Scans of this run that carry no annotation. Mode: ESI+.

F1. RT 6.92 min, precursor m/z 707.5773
348.286|25;349.289|7;382.271|100;383.274|22;384.278|2

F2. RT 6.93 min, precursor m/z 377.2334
113.022|6;187.038|5;195.101|7;221.234|5;223.121|7;225.180|5;247.132|5;249.142|5;279.195|5;302.229|5;305.139|5;309.198|6;310.198|6;312.248|6;329.259|4;331.189|6;353.207|8;356.299|5;363.249|6;363.720|6;374.237|6;375.241|10;377.230|100

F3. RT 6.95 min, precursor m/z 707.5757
348.286|47;349.288|12;350.292|4;378.236|3;379.237|4;382.271|100;383.215|2;383.273|31;384.276|5;385.238|3;385.281|2

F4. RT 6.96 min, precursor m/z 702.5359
169.126|3;199.114|2;226.964|2;348.286|100;349.292|19;350.292|5;360.289|3;377.230|57;378.235|12;379.240|5;382.270|26;408.844|2;699.405|3

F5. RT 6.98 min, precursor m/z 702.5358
132.009|4;133.097|3;238.794|4;305.150|4;308.050|3;329.193|4;348.286|100;349.290|21;350.298|5;361.233|9;362.235|6;364.260|6;371.152|3;373.244|4;374.076|3;374.230|3;375.252|4;377.229|69;378.233|19;379.237|7;380.240|6;382.271|21;383.253|3;393.212|3;395.227|3;407.167|3;430.912|5;493.368|3;590.812|3;635.174|4;686.092|3;695.235|3;698.419|3;698.566|3;699.418|6;699.792|4

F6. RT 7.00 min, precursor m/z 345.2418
132.084|22;171.114|21;185.135|21;200.132|27;208.941|23;211.145|23;219.064|27;232.870|24;236.214|24;237.157|24;240.099|21;247.167|31;251.239|30;255.201|22;261.140|24;265.110|22;271.782|30;279.226|25;282.052|23;283.230|22;291.184|26;298.009|33;302.714|32;304.073|21;315.132|25;325.325|30;326.274|30;327.209|22;329.242|25;337.211|33;343.176|21;343.218|74;345.242|100

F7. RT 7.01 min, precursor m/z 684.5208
93.075|3;136.001|3;145.058|2;149.099|3;158.961|2;169.188|3;215.009|3;219.099|3;223.163|3;315.189|2;327.224|3;329.205|3;346.243|2;348.286|100;349.167|3;349.289|21;350.296|2;350.385|3;351.182|3;359.218|66;360.070|2;360.223|8;361.233|18;382.278|3;383.274|4;389.188|2;393.101|3;410.160|2;412.780|2;450.247|3;462.308|3;506.343|2;518.277|4;536.717|3;579.516|2;612.432|2

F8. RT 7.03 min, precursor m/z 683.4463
138.054|8;162.085|9;189.112|8;218.919|9;225.007|8;243.926|9;257.182|8;313.763|9;329.174|8;345.205|9;345.234|28;348.286|47;349.292|27;351.212|9;351.246|8;359.220|100;360.228|19;361.162|8;361.232|17;362.228|9;363.162|8;377.270|8;382.293|9;384.288|11;390.202|8;445.121|8;458.200|8;458.924|8;499.256|8;510.260|10;520.313|10;541.328|9;613.343|8;646.231|8;670.741|9;676.909|8

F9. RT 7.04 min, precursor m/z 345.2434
84.926|79;113.096|67;123.115|60;138.061|63;158.966|63;159.119|56;169.040|84;169.123|77;181.100|66;193.084|64;196.786|64;199.127|63;231.078|61;235.127|57;240.235|57;246.050|61;257.051|71;259.973|69;261.216|66;267.074|66;275.198|56;280.905|59;286.302|100;288.310|70;289.065|57;291.187|60;292.258|79;294.207|73;301.811|59;314.172|61;317.213|69;320.180|57;326.280|74;343.155|70;343.186|70;343.228|67

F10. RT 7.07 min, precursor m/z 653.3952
116.053|16;127.075|9;134.125|9;154.107|10;158.963|7;184.070|8;192.994|7;221.137|9;227.123|7;240.102|8;243.056|7;243.090|10;247.129|7;271.162|7;285.260|9;301.178|7;314.182|7;329.208|19;331.222|8;331.942|8;345.239|15;346.235|7;348.289|7;361.236|14;379.267|8;425.184|7;437.345|10;469.275|16;470.270|7;471.280|8;491.252|7;536.273|10;561.088|10;587.342|7;625.349|7;653.387|100

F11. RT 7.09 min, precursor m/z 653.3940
109.098|6;130.065|6;135.075|7;147.081|7;207.095|11;225.121|8;285.232|7;287.251|6;310.100|7;313.273|8;318.217|8;329.208|13;330.209|11;335.149|6;345.242|13;348.279|9;351.257|10;359.234|7;361.208|6;377.274|8;386.171|7;389.856|6;397.204|6;406.284|6;425.179|9;425.222|6;429.279|6;448.314|6;460.734|10;469.280|16;469.353|8;470.283|12;487.225|6;491.363|7;625.266|7;653.387|100

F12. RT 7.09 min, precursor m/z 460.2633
158.994|8;166.085|9;170.116|7;193.099|9;199.097|7;207.130|10;236.082|7;236.998|9;263.131|8;264.935|10;278.232|10;279.218|10;285.247|8;306.103|8;311.254|8;335.185|10;339.128|7;347.181|8;356.217|10;377.197|7;379.221|10;388.317|9;393.220|8;393.267|8;397.264|8;399.210|8;399.285|8;410.656|14;411.318|9;417.680|9;427.219|7;429.246|8;454.272|11;456.816|7;458.269|9;460.259|100

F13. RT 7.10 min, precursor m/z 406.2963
97.075|11;105.033|7;122.092|8;162.141|8;169.046|7;175.113|8;188.918|8;224.065|9;257.169|9;261.152|9;273.070|7;277.213|14;287.207|10;301.196|8;325.146|10;327.226|5;328.182|7;333.182|8;337.273|8;347.147|8;347.993|8;387.294|9;388.196|7;403.252|15;404.253|7;406.293|100

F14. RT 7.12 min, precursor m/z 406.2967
109.144|8;191.102|5;227.039|5;227.976|7;245.028|5;247.130|6;252.993|6;253.082|6;255.106|5;269.089|5;273.228|6;276.211|8;287.126|5;305.088|5;317.228|6;321.232|6;327.219|4;328.186|6;328.233|6;329.207|5;340.163|5;360.842|6;364.196|6;374.211|5;377.186|5;377.387|5;387.185|5;389.207|5;391.265|6;403.240|9;404.113|6;404.337|5;404.397|8;406.293|100

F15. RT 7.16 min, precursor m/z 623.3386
95.081|33;155.065|41;173.130|33;184.068|32;203.944|41;207.092|33;214.180|33;240.138|33;263.149|34;278.101|31;295.184|32;298.183|57;300.134|41;301.171|31;313.353|52;317.155|32;317.194|40;336.231|35;345.239|100;346.238|33;383.873|35;403.247|35;424.888|36;431.689|39;432.214|36;456.037|40;456.330|36;459.473|36;541.308|33;550.142|32;557.853|39;587.345|39;607.414|33;611.273|36;619.419|36;621.408|48

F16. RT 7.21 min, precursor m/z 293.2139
95.087|6;107.968|5;109.065|5;109.102|5;111.046|6;119.085|5;121.061|5;124.118|5;131.089|6;135.082|6;136.118|5;146.064|5;147.079|5;149.031|5;155.078|5;160.134|10;163.074|5;164.116|5;165.125|9;177.129|10;179.158|5;187.141|6;191.920|6;219.023|5;223.139|5;229.186|5;236.156|5;254.905|6;255.131|6;261.218|7;273.219|16;274.224|6;279.212|5;291.192|35;291.228|7;293.211|100

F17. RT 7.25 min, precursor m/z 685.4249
125.162|5;133.064|5;149.052|5;190.167|5;211.802|7;243.091|6;277.057|5;287.126|6;313.272|10;325.185|5;336.191|5;343.862|6;344.222|5;345.239|54;346.240|25;347.246|8;348.271|5;361.233|100;362.236|23;363.241|9;366.306|5;378.218|5;382.291|6;385.232|6;429.162|10;487.259|5;497.307|8;504.209|5;507.347|5;508.257|6;537.662|5;538.761|5;569.232|6;597.355|5;683.356|7;683.428|14

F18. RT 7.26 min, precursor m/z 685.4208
139.148|9;199.097|9;204.064|8;211.107|12;227.060|7;227.108|9;244.091|10;250.101|7;250.148|8;291.160|10;315.100|8;327.191|14;345.177|10;345.237|57;346.242|39;347.192|14;347.242|16;348.284|10;361.234|100;361.280|10;362.186|8;362.238|37;362.927|9;365.122|8;385.235|14;385.354|8;387.122|8;429.176|8;497.306|24;498.310|10;620.814|8;637.126|9;653.299|9;683.315|9;683.423|18;685.413|92

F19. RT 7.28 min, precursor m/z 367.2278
89.043|2;117.078|2;132.084|2;139.115|2;144.079|2;147.110|2;159.115|2;170.129|2;185.134|2;187.051|2;206.154|2;220.935|2;223.142|2;261.142|2;265.243|2;269.042|2;272.875|2;289.122|2;309.203|2;317.174|2;318.160|2;320.725|2;325.885|2;326.892|2;328.228|2;331.264|2;333.212|2;341.213|2;341.268|2;349.270|2;351.268|2;365.103|3;365.145|2;365.216|2;365.231|2;367.224|100

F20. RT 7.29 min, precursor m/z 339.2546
83.111|4;102.932|4;120.086|4;121.064|7;121.100|8;131.871|4;133.099|4;147.112|4;151.113|4;153.098|4;159.127|4;161.131|4;168.030|4;171.130|4;177.127|4;190.942|5;195.138|4;198.964|4;199.136|5;200.131|4;202.147|4;235.135|4;235.171|5;257.185|4;266.281|5;273.181|4;275.197|12;287.152|4;293.210|100;294.213|25;301.161|4;301.866|4;321.240|8;337.170|4;337.233|7;337.272|4

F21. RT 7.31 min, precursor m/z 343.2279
100.016|43;145.097|27;154.085|39;161.131|35;165.170|50;171.119|35;181.099|100;181.123|35;197.129|38;201.129|55;222.114|41;231.147|47;239.134|37;241.160|42;246.312|45;263.120|38;263.192|37;264.183|58;267.186|58;268.204|40;271.168|45;281.080|52;282.192|38;283.169|51;283.266|42;287.324|38;288.067|39;313.702|44;341.202|57

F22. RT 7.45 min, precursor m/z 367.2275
107.049|5;122.101|5;133.067|5;145.101|4;153.121|5;155.092|5;157.097|4;158.996|4;167.105|5;175.034|5;175.126|4;175.150|4;189.164|4;235.128|5;236.137|4;245.177|4;251.159|5;267.227|4;275.199|5;277.178|4;289.210|4;293.187|6;301.211|7;306.901|4;307.208|4;308.273|6;322.242|4;323.218|4;327.166|4;330.230|6;350.202|4;365.065|5;365.106|4;365.271|8;365.315|16;367.223|100

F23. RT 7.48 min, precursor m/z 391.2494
72.985|45;125.086|54;184.074|47;195.118|58;208.087|63;231.036|47;265.136|42;271.936|66;305.170|48;318.210|57;319.223|69;331.214|53;349.213|49;374.303|45;375.158|45;375.312|42;388.253|47;389.199|70;389.248|37;389.298|100

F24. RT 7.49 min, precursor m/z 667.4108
115.971|3;141.120|3;150.045|3;185.045|4;193.096|3;195.062|4;207.015|3;223.853|4;255.153|4;277.700|3;295.164|4;319.224|5;327.926|3;343.223|100;344.226|85;345.228|19;346.227|9;347.210|6;347.251|8;354.232|4;361.234|5;362.235|5;367.227|4;368.224|5;369.241|5;371.259|3;373.246|3;415.173|3;469.273|7;512.137|3;542.250|3;565.330|3;565.396|4;621.349|3;625.633|3;667.402|37

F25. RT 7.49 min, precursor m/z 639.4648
319.223|64;320.226|14;343.223|100;344.226|21;345.228|4

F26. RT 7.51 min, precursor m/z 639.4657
319.223|71;320.226|11;343.223|100;344.226|18;345.228|3

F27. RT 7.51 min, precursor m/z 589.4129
115.060|5;147.117|5;194.084|5;204.158|5;214.169|4;226.949|7;235.132|5;244.041|5;247.238|5;264.100|5;265.074|5;270.127|5;273.148|5;279.194|8;280.194|8;293.218|5;311.106|4;315.190|4;319.221|22;320.201|6;331.148|5;333.201|9;335.203|5;337.133|5;363.215|4;377.223|4;385.162|5;395.745|5;403.267|5;419.254|5;450.254|5;471.290|5;521.137|5;527.186|4;586.951|5;589.407|100

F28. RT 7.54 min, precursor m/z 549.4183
95.086|9;107.083|11;143.144|8;145.100|15;147.114|17;149.094|11;149.124|9;158.986|10;160.122|8;161.091|8;169.120|11;171.110|8;189.116|9;189.161|18;190.132|11;197.136|10;203.127|10;207.174|20;208.183|13;217.151|9;217.872|9;219.169|9;224.085|9;225.183|21;230.054|9;233.122|10;235.162|10;258.195|10;275.199|100;276.206|43;293.209|50;294.210|26;307.183|9;319.219|9;324.263|10;532.416|12

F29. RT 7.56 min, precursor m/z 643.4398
130.161|11;173.080|9;182.119|8;252.164|10;295.195|10;309.238|8;318.959|9;319.226|22;319.703|8;320.224|16;321.196|9;323.194|36;324.193|11;325.167|9;326.119|8;331.228|18;343.128|12;343.222|100;344.224|63;349.171|8;368.996|9;369.164|9;377.293|9;382.168|10;390.225|10;455.192|9;507.176|9;522.231|10;541.425|10;556.398|9;577.280|8;605.996|8;606.364|8;640.409|21;641.303|9;641.397|12

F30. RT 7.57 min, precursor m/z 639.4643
99.081|6;108.092|4;161.129|6;197.947|4;239.113|4;245.152|4;269.154|4;282.778|6;317.185|11;318.160|5;319.225|31;320.230|12;321.124|5;321.204|8;323.198|10;323.257|6;331.222|5;333.205|5;334.238|6;343.222|100;343.273|5;344.228|23;365.111|6;373.206|5;391.244|4;438.920|4;457.280|4;462.303|4;479.331|5;479.401|4;487.154|4;569.323|8;580.278|4;591.382|5;636.905|4;637.409|7

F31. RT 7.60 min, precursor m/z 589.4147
227.189|2;229.216|2;248.186|3;257.190|3;267.160|8;273.177|2;279.195|10;280.195|4;282.128|3;301.147|2;303.179|2;315.191|2;333.200|9;334.204|3;337.237|3;343.224|5;359.214|3;362.293|5;364.073|2;371.294|4;371.405|2;371.803|5;372.301|3;380.302|2;409.344|2;485.407|2;510.333|3;529.351|2;544.370|2;546.370|2;551.361|7;552.371|2;569.363|3;587.341|2;587.406|2;589.406|100

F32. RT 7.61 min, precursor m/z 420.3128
127.075|3;173.078|3;183.068|3;194.096|2;194.123|3;221.131|2;225.058|3;238.077|2;265.184|3;267.155|3;278.039|3;279.128|3;279.188|2;281.157|3;283.206|3;285.176|2;292.104|2;294.166|3;299.120|3;313.269|3;315.135|3;327.180|2;328.243|3;331.232|3;333.154|4;336.155|3;343.224|2;344.219|3;349.178|2;349.249|2;350.187|3;356.055|3;363.198|3;367.178|3;418.292|3;420.307|100

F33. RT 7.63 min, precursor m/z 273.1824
95.087|6;103.079|9;105.067|12;109.100|6;110.119|8;121.100|6;124.115|6;133.102|10;137.122|6;146.129|7;149.096|6;158.961|6;159.119|6;165.164|6;187.147|5;189.174|8;197.186|6;199.018|6;211.203|9;212.207|9;212.217|13;225.115|6;229.215|30;229.245|5;230.054|7;230.219|58;231.221|27;238.022|7;247.229|11;248.232|7;251.033|7;253.138|6;257.193|7;271.167|5;271.215|5;273.179|100

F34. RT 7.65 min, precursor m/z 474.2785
95.091|4;119.087|3;125.055|4;131.082|3;133.999|4;160.122|3;171.057|3;181.110|3;217.124|3;219.898|4;238.151|3;239.110|4;255.069|3;255.207|4;266.223|3;267.162|6;268.163|3;285.170|6;327.263|3;330.168|3;371.290|3;371.396|3;380.310|4;387.157|3;398.259|3;431.194|4;431.326|4;441.266|3;447.829|4;459.248|3;471.178|3;472.129|3;472.267|3;472.359|4;472.399|5;474.272|100

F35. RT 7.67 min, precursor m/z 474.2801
96.079|1;173.085|1;213.075|1;214.757|1;239.137|1;275.301|1;322.652|1;358.210|1;417.020|1;423.160|1;454.298|1;472.444|1;474.275|100

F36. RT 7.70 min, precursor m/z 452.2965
93.066|4;105.069|4;137.066|4;141.030|4;152.071|5;168.056|25;169.041|28;169.092|4;170.046|7;171.038|16;186.065|21;188.059|4;195.095|4;207.112|4;212.050|5;216.031|4;217.193|5;254.069|4;304.270|4;317.195|5;321.227|4;324.130|4;338.710|4;349.144|4;357.709|4;417.300|5;420.204|4;420.263|100;421.269|31;422.264|40;423.260|4;424.265|6;431.259|4;449.262|4;450.735|4;452.293|35

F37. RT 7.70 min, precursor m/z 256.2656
119.087|4;133.106|5;137.094|5;139.106|4;158.965|4;164.154|4;175.144|5;189.161|4;194.010|4;201.869|4;223.204|4;237.230|5;256.262|100

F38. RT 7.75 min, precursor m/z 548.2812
158.966|3;159.119|3;171.125|3;183.146|3;205.081|3;226.943|3;241.170|3;259.206|3;272.935|3;273.185|3;275.196|3;293.205|4;306.249|3;309.200|3;331.159|3;339.216|4;341.301|5;347.256|3;368.312|3;375.277|3;386.194|3;394.214|4;416.285|3;426.758|4;429.443|3;479.453|3;493.005|3;510.283|3;513.318|3;515.326|4;523.232|3;531.362|5;545.355|9;546.320|3;546.406|5;548.273|100

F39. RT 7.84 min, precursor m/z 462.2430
127.145|4;132.969|5;134.100|4;140.009|4;201.166|4;205.095|5;222.198|5;227.078|5;243.131|5;247.138|6;256.069|4;257.176|5;305.112|5;311.066|5;311.668|5;322.245|5;327.937|5;335.243|5;365.145|6;375.247|6;378.218|4;400.184|4;405.830|5;406.171|5;413.205|7;429.336|4;442.260|5;443.309|4;445.281|5;447.353|5;453.216|5;459.219|4;459.306|7;460.309|6;460.413|4;462.239|100

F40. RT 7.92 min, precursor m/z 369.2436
94.078|3;119.081|3;123.077|3;131.086|4;145.084|3;146.098|5;149.060|4;168.089|3;178.852|3;195.129|3;199.147|4;204.050|3;207.176|4;219.771|3;223.083|3;227.138|4;237.181|4;242.151|4;251.100|3;251.128|4;253.214|3;261.117|4;263.136|5;277.183|3;281.141|4;299.193|3;308.138|5;308.720|4;311.184|3;313.167|3;322.220|4;327.731|4;367.221|6;369.238|100

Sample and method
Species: Cyanobacteria
Instrument: maXis
Preparation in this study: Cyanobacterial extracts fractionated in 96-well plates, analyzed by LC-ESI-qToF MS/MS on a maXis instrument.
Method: LC-ESI-qToF MS/MS, maXis
Data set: Cyanobacteria
